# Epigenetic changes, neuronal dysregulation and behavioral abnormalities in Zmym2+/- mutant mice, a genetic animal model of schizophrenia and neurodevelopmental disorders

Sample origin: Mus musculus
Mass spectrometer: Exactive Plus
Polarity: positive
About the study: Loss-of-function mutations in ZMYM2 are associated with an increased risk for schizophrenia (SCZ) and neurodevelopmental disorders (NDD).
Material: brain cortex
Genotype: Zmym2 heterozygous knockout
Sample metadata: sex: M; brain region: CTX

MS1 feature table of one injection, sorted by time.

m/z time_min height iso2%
870.751 10.02 9.0e4 -
903.671 10.02 8.9e4 -
662.609 10.02 7.9e4 -
856.680 10.03 4.4e5 18
834.615 10.03 1.4e5 -
888.554 10.03 8.1e4 -
618.619 10.03 1.4e5 -
456.405 10.03 1.1e5 -
676.661 10.03 8.1e4 -
839.718 10.04 2.5e5 -
637.634 10.04 2.5e5 -
586.542 10.04 2.2e5 -
671.603 10.04 1.0e5 -
938.287 10.04 8.1e4 -
848.273 10.04 1.2e5 62
666.641 10.04 1.1e5 -
887.549 10.04 1.0e5 -
840.647 10.05 2.2e5 -
619.623 10.05 8.0e4 -
636.630 10.05 4.9e5 -
658.612 10.05 3.8e5 15
688.623 10.05 1.5e5 -
685.413 10.06 3.1e5 -
669.442 10.06 1.5e5 -
821.647 10.07 3.1e5 -
603.534 10.07 1.5e5 -
824.699 10.07 2.9e5 24
881.669 10.07 7.9e4 -
614.609 10.07 1.2e5 -
829.590 10.07 8.2e4 -
583.567 10.08 2.4e5 -
662.647 10.08 8.5e4 -
607.567 10.08 4.6e5 -
806.605 10.08 4.2e5 -
605.549 10.08 3.5e5 -
880.666 10.08 1.4e5 -
684.629 10.09 8.9e4 -
828.587 10.10 1.7e5 -
554.464 10.10 1.2e5 -
826.670 10.10 9.7e4 -
834.648 10.10 7.5e4 -
591.497 10.10 1.4e5 -
837.644 10.11 1.9e5 -
656.620 10.11 3.1e5 -
649.566 10.12 1.4e5 -
746.607 10.12 8.0e4 -
553.461 10.13 2.8e5 -
652.661 10.13 7.6e4 -
852.667 10.13 2.7e5 20
663.533 10.13 2.2e5 -
367.321 10.13 2.1e5 -
880.680 10.13 1.6e5 -
894.668 10.13 1.3e5 -
922.662 10.14 1.0e5 -
839.694 10.15 1.0e5 -
496.510 10.16 2.8e5 -
479.483 10.16 2.4e5 -
501.465 10.16 2.2e5 -
682.600 10.16 1.6e5 -
624.594 10.16 3.7e5 -
638.609 10.16 2.1e5 -
841.718 10.16 1.8e5 -
695.538 10.16 1.1e5 -
687.555 10.16 8.7e4 -
679.565 10.17 5.6e5 -
802.634 10.17 3.7e5 18
674.609 10.17 3.3e5 -
645.524 10.17 1.9e5 -
934.650 10.17 1.8e5 -
863.660 10.17 1.7e5 -
869.608 10.17 1.3e5 -
786.683 10.17 1.3e5 -
688.625 10.17 1.2e5 -
339.290 10.17 4.2e5 -
268.300 10.18 1.2e5 -
890.587 10.18 1.1e5 -
389.306 10.18 9.3e4 -
951.641 10.18 3.0e5 -
772.623 10.18 1.6e5 -
882.637 10.18 8.4e4 -
978.668 10.18 7.7e4 -
935.653 10.19 9.9e4 -
591.572 10.19 9.1e4 -
631.565 10.19 4.9e5 -
609.583 10.19 2.5e5 -
868.606 10.19 2.1e5 -
810.640 10.19 1.8e5 -
640.625 10.19 1.3e5 -
773.626 10.19 1.0e5 -
787.687 10.19 8.4e4 -
864.663 10.20 1.2e5 -
791.638 10.20 8.9e4 -
626.609 10.20 8.8e4 -
852.687 10.20 1.5e5 -
826.715 10.21 4.4e5 17
681.579 10.21 1.7e5 -
690.553 10.21 8.9e4 -
850.709 10.21 1.7e5 -
598.579 10.21 9.4e4 -
808.702 10.21 8.7e4 -
828.649 10.22 1.6e5 -
1072.310 10.22 7.5e4 98
668.620 10.22 7.0e5 10
584.563 10.22 2.8e5 -
873.644 10.22 1.9e5 -
689.549 10.22 1.9e5 -
589.517 10.22 1.7e5 -
960.666 10.22 7.8e4 -
892.679 10.23 4.5e5 -
682.636 10.23 1.7e5 -
977.656 10.23 1.2e5 -
872.640 10.23 3.3e5 -
656.568 10.23 1.4e5 -
585.566 10.23 1.1e5 -
822.684 10.23 8.5e4 -
894.624 10.23 8.2e4 -
671.539 10.23 7.6e4 -
793.558 10.24 8.8e4 -
655.565 10.25 3.9e5 -
658.585 10.25 7.9e4 -
632.635 10.25 3.5e5 15
832.681 10.25 1.5e5 -
918.697 10.25 1.0e5 -
664.625 10.25 8.2e4 -
688.601 10.26 1.6e5 -
635.599 10.26 7.9e4 -
698.644 10.26 8.3e4 -
657.582 10.27 1.9e5 -
856.726 10.27 4.4e5 21
522.526 10.27 3.6e5 -
527.481 10.27 1.9e5 -
505.499 10.27 1.3e5 -
817.717 10.29 3.9e5 -
817.656 10.29 1.1e5 -
621.488 10.29 8.6e4 -
600.558 10.29 3.8e5 -
804.587 10.29 1.0e5 -
605.513 10.30 2.2e5 -
782.606 10.30 2.1e5 -
689.571 10.31 6.1e5 12
705.545 10.31 2.0e5 -
698.630 10.32 2.8e5 -
802.670 10.32 9.4e4 -
715.566 10.32 8.3e4 -
694.636 10.32 2.7e5 -
626.573 10.32 9.8e4 -
852.650 10.32 8.5e4 -
699.592 10.33 4.1e5 14
916.678 10.33 1.1e5 -
850.713 10.33 8.5e4 -
804.686 10.33 3.2e5 19
829.721 10.34 7.9e4 -
510.526 10.35 2.8e5 -
808.621 10.35 2.6e5 -
493.499 10.35 1.9e5 -
515.481 10.35 1.8e5 -
652.662 10.35 1.2e5 -
830.603 10.36 1.2e5 -
561.362 10.36 1.1e5 -
828.687 10.36 1.3e5 -
818.710 10.37 1.5e5 -
823.665 10.38 4.0e5 13
880.679 10.38 1.4e5 -
449.155 10.38 6.3e5 -
548.539 10.38 2.1e5 -
920.713 10.38 1.9e5 -
685.438 10.38 1.6e5 -
789.656 10.38 1.0e5 -
553.497 10.38 1.0e5 -
830.700 10.39 2.2e5 22
450.158 10.40 1.5e5 -
839.718 10.40 1.3e5 -
862.713 10.40 4.4e5 17
843.671 10.40 1.5e5 -
840.730 10.41 1.8e5 -
838.715 10.42 2.2e5 -
744.594 10.42 1.4e5 -
884.712 10.42 1.0e5 -
749.551 10.42 1.0e5 -
758.609 10.42 8.3e4 -
945.812 10.43 2.4e5 26
860.641 10.43 1.0e5 -
923.830 10.43 1.0e5 -
849.678 10.44 1.5e5 -
897.716 10.45 1.1e5 -
498.526 10.45 8.8e4 -
868.679 10.46 1.2e5 -
686.646 10.46 7.8e4 -
812.655 10.46 3.6e5 -
536.541 10.46 2.5e5 -
614.573 10.46 2.3e5 -
503.481 10.46 1.5e5 -
856.717 10.46 1.2e5 -
631.565 10.46 1.1e5 -
519.515 10.46 8.1e4 -
619.529 10.47 1.6e5 -
541.497 10.47 1.3e5 -
611.599 10.48 1.2e5 -
633.581 10.49 2.3e5 -
1022.760 10.49 1.0e5 -
